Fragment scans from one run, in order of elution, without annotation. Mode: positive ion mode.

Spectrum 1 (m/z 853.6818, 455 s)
           n      peak_mz      rel_int
--------------------------------------
           1      184.073        0.022
           2      612.571        0.008
           3      665.599        0.007
           4      670.615        0.095
           5      736.568        0.021
           6      793.520        0.015
           7      794.519        0.048
           8      794.606        0.139
           9      795.641        0.058
          10      810.598        0.008
          11      836.619        0.009
          12      848.648        0.006
          13      850.939        0.010
          14      853.677        1.000

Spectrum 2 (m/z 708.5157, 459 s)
           n      peak_mz      rel_int
--------------------------------------
           1      495.268        0.197
           2      551.331        0.224
           3      607.394        0.388
           4      663.458        0.634
           5      708.516        1.000

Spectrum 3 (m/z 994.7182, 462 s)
           n      peak_mz      rel_int
--------------------------------------
           1      184.073        0.053
           2      304.029        0.027
           3      821.663        0.022
           4      831.535        0.022
           5      934.599        0.023
           6      934.642        0.359
           7      994.725        1.000

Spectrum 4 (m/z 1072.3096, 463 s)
           n      peak_mz      rel_int
--------------------------------------
           1      267.000        0.016
           2      281.050        0.073
           3      297.080        0.016
           4      341.021        0.044
           5      355.071        0.218
           6      371.102        0.207
           7      429.089        0.122
           8      445.121        0.123
           9      503.105        0.036
          10      519.137        0.061
          11      809.660        0.016
          12     1012.640        0.018
          13     1037.275        0.193
          14     1072.316        1.000

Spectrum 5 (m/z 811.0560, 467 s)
           n      peak_mz      rel_int
--------------------------------------
           1      184.073        0.908
           2      185.076        0.047
           3      606.555        0.041
           4      626.587        0.444
           5      627.590        0.624
           6      628.594        0.415
           7      750.580        0.337
           8      751.584        0.945
           9      752.532        0.061
          10      752.587        1.000
          11      787.670        0.104
          12      807.996        0.041

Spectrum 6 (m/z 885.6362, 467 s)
           n      peak_mz      rel_int
--------------------------------------
           1      528.314        0.033
           2      587.390        0.021
           3      652.603        0.127
           4      722.528        0.011
           5      736.534        0.016
           6      766.546        0.032
           7      776.598        0.091
           8      776.632        0.009
           9      814.690        0.010
          10      825.620        0.013
          11      826.124        0.020
          12      826.568        0.019
          13      835.668        0.039
          14      885.642        1.000

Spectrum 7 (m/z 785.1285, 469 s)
           n      peak_mz      rel_int
--------------------------------------
           1      184.073        1.000
           2      185.077        0.043
           3      767.666        0.071

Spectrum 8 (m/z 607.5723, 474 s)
           n      peak_mz      rel_int
--------------------------------------
           1       81.070        0.010
           2      253.253        0.015
           3      264.267        0.030
           4      265.274        0.035
           5      266.279        0.030
           6      283.280        0.016
           7      327.296        0.017
           8      439.206        0.032
           9      495.260        0.041
          10      551.321        0.022
          11      551.341        0.011
          12      589.521        0.022
          13      589.582        0.022
          14      607.568        1.000

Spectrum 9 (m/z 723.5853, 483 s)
           n      peak_mz      rel_int
--------------------------------------
           1      309.043        0.041
           2      325.206        0.030
           3      354.209        0.040
           4      355.188        0.051
           5      426.319        0.083
           6      426.822        0.041
           7      495.271        0.056
           8      540.475        0.037
           9      551.335        0.055
          10      604.534        0.023
          11      607.392        0.052
          12      663.455        0.207
          13      705.612        0.058
          14      723.589        1.000

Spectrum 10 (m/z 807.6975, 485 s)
           n      peak_mz      rel_int
--------------------------------------
           1      184.072        0.015
           2      624.505        0.015
           3      624.567        0.016
           4      624.629        0.088
           5      748.495        0.012
           6      748.570        0.033
           7      748.621        0.237
           8      807.696        1.000

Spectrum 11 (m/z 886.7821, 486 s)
           n      peak_mz      rel_int
--------------------------------------
           1       86.096        0.050
           2      198.088        0.026
           3      640.603        0.194
           4      764.594        0.171
           5      815.691        0.010
           6      815.710        0.023
           7      823.667        0.076
           8      826.671        0.013
           9      827.603        0.016
          10      828.688        0.008
          11      886.776        1.000

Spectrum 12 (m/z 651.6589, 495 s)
           n      peak_mz      rel_int
--------------------------------------
           1       59.062        0.153
           2      264.263        0.018
           3      264.279        0.027
           4      265.275        0.037
           5      355.102        0.042
           6      633.603        0.113
           7      633.638        0.057
           8      651.650        1.000

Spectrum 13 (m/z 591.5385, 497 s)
           n      peak_mz      rel_int
--------------------------------------
           1      224.238        0.028
           2      225.241        0.011
           3      236.239        0.108
           4      237.240        0.085
           5      250.252        0.025
           6      251.258        0.041
           7      254.249        0.011
           8      255.252        0.018
           9      265.250        0.007
          10      269.263        0.006
          11      561.566        0.017
          12      573.579        0.058
          13      574.417        0.006
          14      591.538        1.000

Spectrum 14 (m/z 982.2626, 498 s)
           n      peak_mz      rel_int
--------------------------------------
           1      184.073        0.019
           2      267.000        0.035
           3      281.051        0.039
           4      297.082        0.025
           5      299.064        0.019
           6      341.018        0.061
           7      355.069        0.134
           8      371.100        0.149
           9      429.090        0.087
          10      445.121        0.132
          11      900.675        0.045
          12      922.658        0.041
          13      965.788        0.022
          14      982.261        1.000

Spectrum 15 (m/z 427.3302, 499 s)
           n      peak_mz      rel_int
--------------------------------------
           1       93.071        0.016
           2      118.919        0.023
           3      162.945        0.173
           4      180.957        0.019
           5      184.073        0.043
           6      185.117        0.025
           7      222.022        0.044
           8      240.029        0.028
           9      264.267        0.094
          10      295.211        0.030
          11      406.340        0.017
          12      418.323        0.257
          13      418.824        0.048
          14      427.328        1.000

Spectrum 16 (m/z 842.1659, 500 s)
           n      peak_mz      rel_int
--------------------------------------
           1      184.073        0.707
           2      185.076        0.061
           3      526.348        0.045
           4      526.847        0.048
           5      614.625        0.091
           6      632.633        0.110
           7      654.620        0.945
           8      778.615        0.977
           9      812.630        0.077
          10      824.715        0.077
          11      837.689        0.455
          12      842.168        1.000

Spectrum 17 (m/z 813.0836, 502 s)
           n      peak_mz      rel_int
--------------------------------------
           1      184.073        0.742
           2      264.269        0.317
           3      265.272        0.084
           4      614.626        0.083
           5      615.628        0.100
           6      632.637        0.305
           7      633.640        0.382
           8      650.646        0.046
           9      651.650        0.068
          10      794.691        0.559
          11      795.694        1.000

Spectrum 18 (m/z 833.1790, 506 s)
           n      peak_mz      rel_int
--------------------------------------
           1      184.073        0.175
           2      632.641        0.040
           3      649.517        0.054
           4      650.525        0.417
           5      650.585        0.336
           6      773.512        0.089
           7      773.619        0.057
           8      774.515        0.394
           9      774.578        0.771
          10      790.593        0.077
          11      794.712        0.040
          12      828.584        0.092
          13      829.718        0.041
          14      833.174        1.000

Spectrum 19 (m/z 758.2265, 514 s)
           n      peak_mz      rel_int
--------------------------------------
           1      147.064        0.016
           2      184.072        0.089
           3      207.031        0.014
           4      221.083        0.040
           5      281.050        0.187
           6      299.061        0.050
           7      326.964        0.017
           8      341.017        0.083
           9      355.069        0.069
          10      359.029        0.019
          11      415.036        0.072
          12      429.088        0.121
          13      503.108        0.153
          14      758.225        1.000

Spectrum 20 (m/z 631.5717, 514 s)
           n      peak_mz      rel_int
--------------------------------------
           1      250.252        0.084
           2      251.255        0.067
           3      262.253        1.000
           4      263.256        0.788
           5      264.268        0.096
           6      265.272        0.085
           7      280.264        0.147
           8      281.268        0.117
           9      601.614        0.088
          10      613.614        0.325
          11      631.566        0.114

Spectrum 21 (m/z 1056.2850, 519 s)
           n      peak_mz      rel_int
--------------------------------------
           1      223.062        0.007
           2      266.998        0.015
           3      281.052        0.022
           4      297.083        0.015
           5      299.060        0.009
           6      341.017        0.031
           7      355.070        0.126
           8      359.027        0.009
           9      371.102        0.169
          10      429.090        0.076
          11      445.120        0.102
          12      503.114        0.010
          13      519.138        0.027
          14     1056.284        1.000

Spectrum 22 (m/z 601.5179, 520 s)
           n      peak_mz      rel_int
--------------------------------------
           1      121.101        0.014
           2      250.255        0.014
           3      251.254        0.018
           4      264.268        0.312
           5      265.272        0.268
           6      601.520        1.000

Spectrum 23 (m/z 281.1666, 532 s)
           n      peak_mz      rel_int
--------------------------------------
           1      121.029        0.061
           2      123.032        0.051
           3      149.022        0.606
           4      150.026        0.794
           5      151.027        1.000
           6      206.090        0.067
           7      207.092        0.132
           8      281.167        0.105

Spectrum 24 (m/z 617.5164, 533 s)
           n      peak_mz      rel_int
--------------------------------------
           1       71.085        0.008
           2       81.069        0.006
           3       97.106        0.009
           4      111.114        0.007
           5      121.099        0.020
           6      264.267        0.006
           7      265.273        0.085
           8      266.274        0.099
           9      277.219        0.008
          10      279.226        0.015
          11      293.212        0.012
          12      335.250        0.008
          13      599.605        0.045
          14      617.511        1.000

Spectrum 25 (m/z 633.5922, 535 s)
           n      peak_mz      rel_int
--------------------------------------
           1      252.268        0.108
           2      253.272        0.073
           3      264.269        1.000
           4      265.273        0.756
           5      282.280        0.167
           6      283.283        0.124
           7      603.630        0.101
           8      615.630        0.350

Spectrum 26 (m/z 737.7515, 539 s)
           n      peak_mz      rel_int
--------------------------------------
           1       88.113        0.373
           2      341.213        0.075
           3      439.373        0.080
           4      440.372        0.111
           5      461.372        0.072
           6      519.432        0.071
           7      548.486        0.067
           8      632.628        0.173
           9      678.544        0.050
          10      702.577        0.089
          11      709.557        0.153
          12      720.524        0.159
          13      720.609        0.051
          14      737.752        1.000

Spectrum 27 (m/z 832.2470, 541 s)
           n      peak_mz      rel_int
--------------------------------------
           1      184.072        0.013
           2      221.083        0.042
           3      266.998        0.015
           4      281.051        0.077
           5      299.061        0.017
           6      341.017        0.024
           7      355.070        0.274
           8      415.037        0.034
           9      429.090        0.043
          10      503.109        0.042
          11      577.129        0.018
          12      832.245        1.000

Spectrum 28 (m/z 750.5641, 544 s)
           n      peak_mz      rel_int
--------------------------------------
           1       88.112        0.116
           2      361.276        0.021
           3      432.354        0.047
           4      450.369        0.039
           5      452.386        0.009
           6      470.384        0.016
           7      600.511        0.008
           8      690.575        0.026
           9      693.349        0.016
          10      709.381        0.119
          11      715.597        0.017
          12      732.727        0.019
          13      733.604        0.022
          14      750.562        1.000

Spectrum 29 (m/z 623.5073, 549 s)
           n      peak_mz      rel_int
--------------------------------------
           1      131.083        0.022
           2      201.162        0.020
           3      267.209        0.015
           4      268.299        0.078
           5      269.303        0.064
           6      285.219        0.016
           7      286.319        0.012
           8      287.316        0.016
           9      313.264        0.015
          10      339.290        0.011
          11      355.381        0.048
          12      369.369        0.016
          13      605.647        0.175
          14      623.505        1.000

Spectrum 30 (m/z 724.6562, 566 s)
           n      peak_mz      rel_int
--------------------------------------
           1      183.173        0.038
           2      425.371        0.054
           3      437.366        0.050
           4      439.379        0.127
           5      451.378        0.135
           6      467.412        0.156
           7      479.416        0.107
           8      495.441        0.180
           9      523.473        0.228
          10      535.475        0.058
          11      664.450        0.084
          12      688.697        0.042
          13      706.713        0.406
          14      724.649        1.000

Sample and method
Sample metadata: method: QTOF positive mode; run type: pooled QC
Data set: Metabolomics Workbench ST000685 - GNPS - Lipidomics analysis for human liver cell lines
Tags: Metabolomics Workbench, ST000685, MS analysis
